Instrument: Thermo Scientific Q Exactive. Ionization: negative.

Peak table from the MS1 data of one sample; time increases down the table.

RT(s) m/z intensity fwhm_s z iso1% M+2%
918 193.026 3.1e4 5 - - -
919 156.998 1.1e5 2 - - -
919 246.981 4.6e4 124 - - -
921 140.963 1.8e5 6 - - -
921 96.939 4.9e4 6 - - -
921 174.955 4.4e4 89 - - -
921 83.001 4.0e4 7 - - -
921 156.998 1.2e5 4 - - -
923 127.997 6.5e4 12 - - -
923 189.040 4.0e4 59 - - -
923 120.987 3.9e4 21 - - -
924 224.803 5.2e4 15 - - -
925 144.067 3.1e5 2 - - -
925 158.082 2.7e5 2 - - -
925 159.066 2.7e5 4 - - -
925 199.097 2.6e5 5 1 10 -
925 171.066 2.4e5 3 - - -
925 140.964 2.3e5 4 - - -
925 92.975 2.2e5 2 - - -
925 120.035 2.2e5 2 - - -
925 126.056 2.1e5 4 - - -
925 112.041 2.1e5 2 - - -
925 95.025 2.0e5 4 - - -
925 141.071 2.0e5 14 - - -
925 92.034 2.0e5 2 - - -
925 172.098 1.9e5 2 - - -
925 137.024 1.7e5 12 - - -
925 157.050 1.7e5 5 - - -
925 131.035 1.7e5 10 - - -
925 173.082 1.7e5 3 - - -
925 135.045 1.5e5 355 - - -
925 213.150 1.4e5 5 - - -
925 145.087 1.4e5 4 - - -
925 72.993 1.3e5 2 - - -
925 127.015 1.2e5 3 - - -
925 187.097 1.2e5 15 - - -
925 116.973 1.1e5 2 - - -
925 271.228 1.1e5 2 - - -
925 122.025 1.0e5 4 - - -
925 112.999 8.8e4 3 - - -
925 99.009 8.8e4 14 - - -
925 173.118 8.5e4 4 - - -
925 128.045 8.2e4 3 - - -
925 88.004 8.0e4 14 - - -
925 118.030 7.3e4 4 - - -
925 102.020 6.9e4 2 - - -
925 142.051 6.9e4 4 - - -
925 169.051 6.7e4 2 - - -
925 143.991 6.6e4 119 - - -
925 94.972 6.4e4 6 - - -
925 186.113 6.2e4 3 - - -
925 127.077 6.2e4 5 - - -
925 143.035 6.0e4 13 - - -
925 137.061 5.1e4 8 - - -
925 153.017 5.0e4 3 - - -
925 201.113 4.9e4 12 - - -
925 197.082 4.9e4 2 - - -
925 213.113 4.9e4 5 - - -
925 221.155 4.8e4 3 - - -
925 241.108 4.8e4 10 - - -
925 112.015 4.6e4 4 - - -
925 217.108 4.4e4 18 - - -
925 140.072 4.3e4 15 - - -
925 163.040 4.2e4 24 - - -
925 391.021 3.7e4 5 - - -
925 84.022 3.7e4 13 - - -
925 156.067 3.7e4 18 - - -
925 147.066 3.7e4 22 - - -
925 215.165 3.6e4 3 - - -
925 294.179 3.6e4 6 - - -
925 211.097 3.5e4 7 - - -
925 139.040 3.5e4 26 - - -
925 299.259 3.4e4 3 - - -
925 166.051 3.4e4 20 - - -
925 165.041 3.3e4 154 - - -
925 215.129 3.3e4 12 - - -
925 168.030 3.2e4 15 - - -
925 155.035 3.1e4 23 - - -
925 136.863 3.1e4 8 - - -
925 305.023 3.0e4 10 - - -
925 105.046 3.0e4 10 - - -
926 144.045 7.6e4 17 - - -
926 134.865 7.5e4 15 - - -
926 86.025 5.4e4 7 - - -
926 122.061 4.8e4 19 - - -
926 147.020 4.1e4 15 - - -
926 105.955 3.7e4 19 - - -
926 121.073 3.4e4 18 - - -
926 74.024 1.8e5 18 1 10 -
926 132.868 1.3e5 16 - - -
926 205.072 5.3e4 20 - - -
926 92.025 4.5e4 4 - - -
926 134.866 4.2e4 17 - - -
926 154.941 3.2e4 7 - - -
927 165.019 1.3e5 41 - - -
927 175.061 8.0e4 34 - - -
927 196.994 6.5e4 82 - - -
927 299.006 3.7e4 18 - - -
927 115.004 5.6e4 20 - - -
927 189.077 3.7e4 45 - - -
929 293.176 2.6e5 4 - - -
929 158.082 1.4e5 3 - - -
929 144.067 1.2e5 3 - - -
929 201.150 4.8e4 7 - - -
929 155.108 3.5e4 14 - - -
929 224.166 9.6e4 12 - - -
929 199.134 6.3e4 12 - - -
929 219.087 5.0e4 26 - - -
929 165.997 3.5e4 16 - - -
929 241.181 3.3e4 10 - - -
929 140.035 3.1e4 17 - - -
930 94.030 2.3e5 2 - - -
930 123.056 2.3e5 16 - - -
930 269.212 2.1e5 4 - - -
930 184.098 1.8e5 16 - - -
930 299.202 1.3e5 4 - - -
930 232.979 1.2e5 63 - - -
930 129.077 1.2e5 2 - - -
930 108.046 1.2e5 16 - - -
930 137.072 7.9e4 3 - - -
930 213.015 5.8e4 340 - - -
930 112.051 5.7e4 2 - - -
930 116.044 5.4e4 590 - - -
930 139.051 5.4e4 12 - - -
930 391.021 5.3e4 2 - - -
930 150.067 4.5e4 10 - - -
930 303.145 4.4e4 4 - - -
930 314.946 4.2e4 19 - - -
930 121.072 4.2e4 37 - - -
930 505.988 3.6e4 11 - - -
930 220.996 3.4e4 14 - - -
930 117.075 3.1e4 21 - - -
930 154.947 3.1e5 104 - - -
930 173.957 6.7e4 73 - - -
930 132.982 4.1e4 18 - - -
930 240.871 3.4e4 14 - - -
930 155.947 3.0e4 102 - - -
931 133.051 7.4e4 34 - - -
932 215.838 1.1e5 15 - - -
932 175.025 3.9e4 25 - - -
932 217.836 4.7e4 16 - - -
932 313.931 4.4e4 8 - - -
933 140.963 1.3e5 10 - - -
933 120.038 1.2e5 4 - - -
933 92.034 1.1e5 6 - - -
933 156.997 7.2e4 7 - - -
933 177.040 6.5e4 16 - - -
933 170.082 3.1e4 27 - - -
933 238.910 2.9e4 4 - - -
934 194.030 2.6e5 3 - - -
934 158.939 2.1e5 7 - - -
934 117.929 1.9e5 5 - - -
934 99.926 1.9e5 6 - - -
934 96.976 1.8e5 13 - - -
934 236.953 1.5e5 5 - - -
934 143.916 1.0e5 7 - - -
934 163.025 8.9e4 12 - - -
934 114.934 7.8e4 5 - - -
934 273.883 7.2e4 5 - - -
934 298.931 6.7e4 16 - - -
934 254.959 4.9e4 8 - - -
934 118.927 4.5e4 5 - - -
934 194.818 4.2e4 5 - - -
934 161.914 3.7e4 5 - - -
934 219.051 3.4e4 14 - - -
934 166.014 3.3e4 54 - - -
934 272.883 3.4e5 4 - - -
934 134.895 2.7e5 5 - - -
934 192.911 2.1e5 5 - - -
934 314.905 1.4e5 8 - - -
934 136.892 9.7e4 5 - - -
934 198.918 9.1e4 7 - - -
934 336.887 8.4e4 10 - - -
934 173.009 6.8e4 18 - - -
934 179.056 6.5e4 18 - - -
934 205.035 6.2e4 7 - - -
934 148.063 4.8e4 7 - - -
934 434.864 4.1e4 6 - - -
934 356.862 3.4e4 8 - - -
934 135.895 3.4e4 3 - - -
934 120.987 3.3e4 30 - - -
934 276.895 3.3e4 29 - - -
934 133.997 3.2e4 15 - - -
934 171.911 2.9e4 4 - - -
934 115.051 2.9e4 18 - - -
935 216.928 2.9e5 11 - - -
935 274.872 2.0e5 5 - - -
935 197.895 1.6e5 4 - - -
935 412.882 5.7e4 6 - - -
935 127.051 4.5e4 14 - - -
935 275.872 3.1e4 4 - - -
935 198.893 3.1e4 4 - - -
935 102.056 1.3e5 16 - - -
935 346.260 1.1e5 7 - - -
935 292.923 9.9e4 5 - - -
935 178.884 6.8e4 4 - - -
935 174.937 4.6e4 15 - - -
935 158.925 4.1e4 10 - - -
935 98.956 4.0e4 131 - - -
935 253.217 3.1e4 16 - - -
936 159.965 1.6e5 24 - - -
936 99.047 1.6e5 6 - - -
936 135.045 1.2e5 4 - - -
936 314.880 1.1e5 8 - - -
936 236.903 9.9e4 8 - - -
936 124.040 9.1e4 12 - - -
936 191.104 6.5e4 15 - - -
936 242.080 5.4e4 7 - - -
936 80.963 5.3e4 10 - - -
936 116.035 3.3e5 4 - - -
936 131.071 2.5e5 5 - - -
936 130.051 2.2e5 4 - - -
936 92.034 2.1e5 4 - - -
936 145.087 1.5e5 4 - - -
936 158.082 1.5e5 4 - - -
936 118.051 1.4e5 4 - - -
936 137.036 1.3e5 18 - - -
936 271.228 1.2e5 5 - - -
936 100.004 1.2e5 4 - - -
936 159.103 1.1e5 4 - - -
936 125.055 1.0e5 6 - - -
936 125.036 9.5e4 9 - - -
936 150.056 9.1e4 18 - - -
936 352.213 8.4e4 5 - - -
936 172.098 8.0e4 5 - - -
936 221.155 6.9e4 7 - - -
936 255.196 6.9e4 7 - - -
936 127.015 6.8e4 8 - - -
936 166.087 6.4e4 4 - - -
936 114.020 6.1e4 18 - - -
936 141.030 6.1e4 4 - - -
936 138.067 6.0e4 11 - - -
936 110.025 5.9e4 19 - - -
936 83.049 5.8e4 7 - - -
936 215.051 5.6e4 12 - - -
936 201.150 5.3e4 4 - - -
936 239.129 5.2e4 4 - - -
936 132.057 5.1e4 7 - - -
936 187.134 5.0e4 8 - - -
936 299.259 4.8e4 8 - - -
936 138.056 4.7e4 5 - - -
936 152.072 4.6e4 8 - - -
936 139.020 4.6e4 21 - - -
936 102.020 4.5e4 4 - - -
936 241.181 4.2e4 4 - - -
936 227.129 4.0e4 10 - - -
936 104.035 4.0e4 9 - - -
936 227.165 3.8e4 12 - - -
936 109.030 3.8e4 11 - - -
936 155.046 3.8e4 4 - - -
936 166.062 3.6e4 9 - - -
936 213.113 3.5e4 4 - - -
936 225.113 3.5e4 12 - - -
936 305.161 3.4e4 16 - - -
936 241.144 3.3e4 3 - - -
936 125.072 3.3e4 5 - - -
936 127.070 3.1e4 4 - - -
936 172.106 3.1e4 20 - - -
936 168.103 3.1e4 16 - - -
936 141.067 3.1e4 7 - - -
936 151.088 3.0e4 12 - - -
936 154.087 3.0e4 4 - - -
937 168.043 3.3e4 7 - - -
937 334.880 3.3e4 7 - - -
938 144.067 1.6e5 4 - - -
938 164.072 1.1e5 8 - - -
938 136.040 1.0e5 19 - - -
938 165.078 9.9e4 7 - - -
938 131.091 8.5e4 12 - - -
938 105.017 7.7e4 4 - - -
938 151.051 7.7e4 12 - - -
938 110.036 6.9e4 19 - - -
938 165.067 5.8e4 11 - - -
938 145.098 5.0e4 7 - - -
938 196.073 4.7e4 11 - - -
938 140.977 4.1e4 9 - - -
938 152.047 4.0e4 9 - - -
938 257.139 3.9e4 5 - - -
938 99.020 3.6e4 17 - - -
938 235.181 2.9e4 11 - - -
938 297.243 1.4e5 5 - - -
938 135.045 1.0e5 10 - - -
938 88.040 7.7e4 19 - - -
938 153.067 4.0e4 11 - - -
938 107.036 3.2e4 16 - - -
938 197.093 3.1e4 18 - - -
940 358.887 3.2e4 19 - - -
941 175.946 8.1e4 127 - - -
941 280.910 4.3e4 30 - - -
943 191.105 3.2e4 8 - - -
943 236.988 3.7e4 77 - - -
944 97.001 1.0e5 10 - - -
944 141.071 8.1e4 10 - - -
944 95.011 3.8e4 5 - - -
944 78.982 3.7e4 8 - - -
944 380.869 3.4e4 27 - - -
944 156.936 3.3e4 50 - - -
945 338.887 3.1e4 123 - - -
946 293.176 2.7e5 2 - - -
946 269.212 2.6e5 2 - - -
946 120.035 2.4e5 4 - - -
946 124.052 2.2e5 2 - - -
946 130.061 2.1e5 2 - - -
946 297.243 2.1e5 2 - - -
946 299.202 1.9e5 2 - - -
946 271.228 1.6e5 2 - - -
946 224.166 1.4e5 2 - - -
946 213.150 1.2e5 2 - - -
946 96.939 1.2e5 10 - - -
946 301.217 1.1e5 4 - - -
946 346.260 1.0e5 2 - - -
946 164.072 9.6e4 2 - - -
946 99.047 9.1e4 2 - - -
946 131.091 7.8e4 4 - - -
946 215.051 7.3e4 3 - - -
946 303.233 6.2e4 9 - - -
946 144.067 6.0e4 4 - - -
946 227.165 4.2e4 5 - - -
946 78.936 4.0e4 29 - - -
946 187.134 4.0e4 3 - - -
946 190.935 3.6e4 74 - - -
946 317.160 3.1e4 3 - - -
948 200.943 1.2e5 118 - - -
948 135.045 1.0e5 16 - - -
948 279.233 4.8e4 2 - - -
950 224.166 8.8e4 2 - - -
950 154.939 6.9e4 7 - - -
950 94.951 4.4e4 10 - - -
950 356.898 3.8e4 79 - - -
951 176.944 5.7e4 102 - - -
951 115.921 3.6e4 23 - - -
952 98.974 6.6e4 58 - - -
952 179.038 3.0e5 134 - - -
953 278.921 6.5e4 136 - - -
953 152.986 3.5e4 120 - - -
954 155.064 7.4e4 14 - - -
954 198.983 4.3e4 44 - - -
955 111.020 3.3e5 2 - - -
955 130.061 2.4e5 2 - - -
955 269.212 1.2e5 2 - - -
955 164.072 8.7e4 2 - - -
955 346.260 8.5e4 2 - - -
955 92.034 7.6e4 2 - - -
955 271.228 7.1e4 3 - - -
955 77.015 6.1e4 3 - - -
955 118.051 5.4e4 2 - - -
955 165.078 4.4e4 6 - - -
955 196.073 4.3e4 4 - - -
955 352.213 4.3e4 3 - - -
955 215.051 4.0e4 7 - - -
955 120.987 3.8e4 15 - - -
957 97.000 9.2e4 3 - - -
957 194.993 4.8e4 23 - - -
958 293.997 1.1e5 66 - - -
958 140.963 1.0e5 12 - - -
958 96.939 1.0e5 10 - - -
958 269.212 8.3e4 3 - - -
958 154.940 8.2e4 12 - - -
958 194.818 4.7e4 7 - - -
958 158.082 3.3e4 13 - - -
960 295.997 3.0e4 63 - - -
961 127.948 5.3e4 143 - - -
961 260.910 3.8e4 93 - - -
961 112.937 3.0e4 61 - - -
961 117.075 3.0e4 7 - - -
962 137.987 3.6e4 119 - - -
963 92.034 8.5e4 2 - - -
963 118.051 3.7e4 9 - - -
963 197.012 3.2e4 5 - - -
964 96.939 7.9e4 16 - - -
964 194.819 3.7e4 25 - - -
964 78.936 2.9e4 55 - - -
965 157.006 1.1e5 56 - - -
966 120.988 3.1e4 25 - - -
972 213.964 7.9e4 148 - - -
974 179.038 3.0e5 30 - - -
974 130.061 2.9e5 3 - - -
974 293.176 2.1e5 2 - - -
974 269.212 1.8e5 2 - - -
974 135.045 1.6e5 19 - - -
974 297.243 1.3e5 2 - - -
974 299.202 1.2e5 2 - - -
974 271.228 9.8e4 2 - - -
974 346.260 9.7e4 4 - - -
974 164.072 9.6e4 3 - - -
974 124.040 7.6e4 3 - - -
974 224.166 7.2e4 4 - - -
974 303.233 6.5e4 3 - - -
974 235.182 4.7e4 4 - - -
974 118.051 4.5e4 5 - - -
974 221.155 4.0e4 7 - - -
974 303.145 3.7e4 3 - - -
974 196.073 3.6e4 15 - - -
974 201.149 3.0e4 7 - - -
974 227.165 2.9e4 8 - - -
974 389.291 3.3e5 44 1 24 -
975 105.017 6.7e4 12 - - -
975 199.947 3.4e4 65 - - -
977 288.950 5.8e4 123 - - -
978 141.071 1.0e5 10 - - -
